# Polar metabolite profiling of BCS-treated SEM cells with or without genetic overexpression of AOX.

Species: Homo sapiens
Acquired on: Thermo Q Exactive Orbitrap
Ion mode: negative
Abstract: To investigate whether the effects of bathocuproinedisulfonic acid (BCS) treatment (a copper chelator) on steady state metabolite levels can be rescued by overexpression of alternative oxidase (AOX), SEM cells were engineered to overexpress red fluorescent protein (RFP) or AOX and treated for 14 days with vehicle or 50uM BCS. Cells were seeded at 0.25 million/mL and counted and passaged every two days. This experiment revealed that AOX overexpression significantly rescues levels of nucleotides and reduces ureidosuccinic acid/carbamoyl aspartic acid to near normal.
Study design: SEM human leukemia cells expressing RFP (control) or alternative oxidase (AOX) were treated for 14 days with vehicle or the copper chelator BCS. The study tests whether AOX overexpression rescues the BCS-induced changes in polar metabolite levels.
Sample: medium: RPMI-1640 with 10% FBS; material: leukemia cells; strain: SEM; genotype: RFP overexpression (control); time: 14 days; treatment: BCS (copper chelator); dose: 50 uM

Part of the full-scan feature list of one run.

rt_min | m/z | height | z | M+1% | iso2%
9.15 | 143.107 | 6.1e5 | - | - | -
9.15 | 392.064 | 5.5e5 | - | - | -
9.17 | 471.069 | 6.3e4 | - | - | -
9.17 | 454.157 | 4.0e5 | 1 | 6 | -
9.17 | 425.086 | 3.4e5 | - | - | -
9.17 | 371.066 | 3.1e5 | - | - | -
9.19 | 351.012 | 2.5e5 | 1 | 15 | -
9.19 | 351.022 | 1.8e5 | - | - | -
9.19 | 358.996 | 9.6e4 | - | - | -
9.20 | 522.087 | 1.0e6 | 1 | 30 | -
9.20 | 157.014 | 7.0e5 | - | - | -
9.20 | 234.991 | 6.6e5 | - | - | -
9.20 | 436.024 | 3.1e5 | - | - | -
9.22 | 131.035 | 1.3e6 | - | - | -
9.22 | 346.056 | 1.0e6 | - | - | -
9.22 | 543.060 | 4.8e5 | 1 | 18 | -
9.22 | 362.037 | 3.2e5 | - | - | -
9.22 | 383.977 | 3.2e5 | - | - | -
9.25 | 389.013 | 8.2e5 | - | - | -
9.25 | 176.090 | 8.2e5 | - | - | -
9.27 | 83.014 | 1.4e6 | - | - | -
9.27 | 174.995 | 1.1e6 | - | - | -
9.27 | 350.049 | 5.1e5 | - | - | -
9.27 | 565.037 | 3.9e5 | - | - | -
9.29 | 390.036 | 7.3e5 | - | - | -
9.32 | 88.004 | 4.3e5 | - | - | -
9.32 | 390.015 | 2.8e5 | - | - | -
9.34 | 534.958 | 9.2e4 | 1 | 27 | -
9.34 | 838.140 | 9.8e5 | - | - | -
9.34 | 535.074 | 6.6e5 | - | - | -
9.34 | 392.036 | 4.4e5 | - | - | -
9.36 | 549.057 | 6.1e5 | 1 | 23 | -
9.37 | 131.046 | 7.1e5 | - | - | -
9.37 | 662.102 | 4.3e5 | - | - | -
9.37 | 419.009 | 3.2e5 | - | - | -
9.37 | 540.052 | 2.8e5 | - | - | -
9.37 | 533.057 | 2.4e5 | - | - | -
9.37 | 382.984 | 2.2e5 | - | - | -
9.39 | 557.059 | 8.1e4 | - | - | -
9.39 | 534.078 | 7.2e4 | - | - | -
9.39 | 379.069 | 6.7e4 | - | - | -
9.39 | 381.026 | 6.6e4 | - | - | -
9.39 | 587.027 | 6.0e4 | - | - | -
9.39 | 571.054 | 3.8e5 | - | - | -
9.39 | 333.068 | 1.9e5 | - | - | -
9.39 | 577.032 | 1.6e5 | - | - | -
9.41 | 551.069 | 1.3e5 | 1 | 25 | -
9.41 | 359.090 | 1.0e5 | - | - | -
9.41 | 438.022 | 8.0e4 | 1 | 29 | -
9.41 | 542.064 | 7.1e4 | - | - | -
9.42 | 570.998 | 1.4e6 | 1 | 15 | -
9.42 | 364.991 | 1.1e6 | - | - | -
9.42 | 323.062 | 2.5e5 | - | - | -
9.42 | 426.937 | 2.5e5 | - | - | -
9.42 | 377.042 | 2.3e5 | - | - | -
9.42 | 350.975 | 2.3e5 | - | - | -
9.42 | 275.013 | 2.0e5 | - | - | -
9.42 | 276.987 | 1.9e5 | - | - | -
9.42 | 321.046 | 1.8e5 | - | - | -
9.42 | 362.993 | 1.6e5 | - | - | -
9.42 | 339.057 | 1.5e5 | - | - | -
9.44 | 175.083 | 1.1e6 | - | - | -
9.44 | 201.021 | 4.8e5 | - | - | -
9.44 | 161.046 | 4.6e5 | - | - | -
9.44 | 197.006 | 3.8e5 | - | - | -
9.44 | 389.034 | 2.2e5 | - | - | -
9.44 | 339.959 | 2.2e5 | - | - | -
9.44 | 95.014 | 1.8e5 | - | - | -
9.44 | 529.084 | 1.1e5 | - | - | -
9.44 | 391.067 | 1.1e5 | - | - | -
9.47 | 75.009 | 8.7e5 | - | - | -
9.47 | 119.035 | 7.7e5 | - | - | -
9.47 | 277.056 | 3.8e5 | - | - | -
9.47 | 409.008 | 1.9e5 | 1 | 12 | -
9.47 | 387.067 | 1.7e5 | - | - | -
9.47 | 102.020 | 1.3e5 | - | - | -
9.47 | 306.008 | 1.0e5 | - | - | -
9.47 | 390.997 | 9.4e4 | - | - | -
9.47 | 349.059 | 9.1e4 | - | - | -
9.47 | 427.991 | 8.6e4 | - | - | -
9.47 | 452.029 | 8.3e4 | - | - | -
9.47 | 336.020 | 8.1e4 | - | - | -
9.47 | 249.170 | 7.9e4 | - | - | -
9.47 | 461.074 | 7.7e4 | - | - | -
9.47 | 569.081 | 7.2e4 | - | - | -
9.47 | 245.039 | 7.2e4 | - | - | -
9.47 | 231.062 | 7.1e4 | - | - | -
9.49 | 392.052 | 8.1e5 | - | - | -
9.49 | 402.048 | 6.3e4 | - | - | -
9.49 | 364.991 | 1.3e6 | 1 | 13 | -
9.49 | 570.998 | 8.4e5 | 1 | 26 | -
9.49 | 408.059 | 7.3e5 | - | - | -
9.49 | 188.056 | 6.5e5 | - | - | -
9.49 | 185.986 | 5.2e5 | - | - | -
9.49 | 127.999 | 4.1e5 | - | - | -
9.49 | 262.018 | 3.2e5 | 1 | 16 | -
9.49 | 390.048 | 3.2e5 | - | - | -
9.49 | 426.937 | 2.9e5 | 1 | 4 | -
9.49 | 259.985 | 2.9e5 | - | - | -
9.49 | 223.028 | 2.6e5 | - | - | -
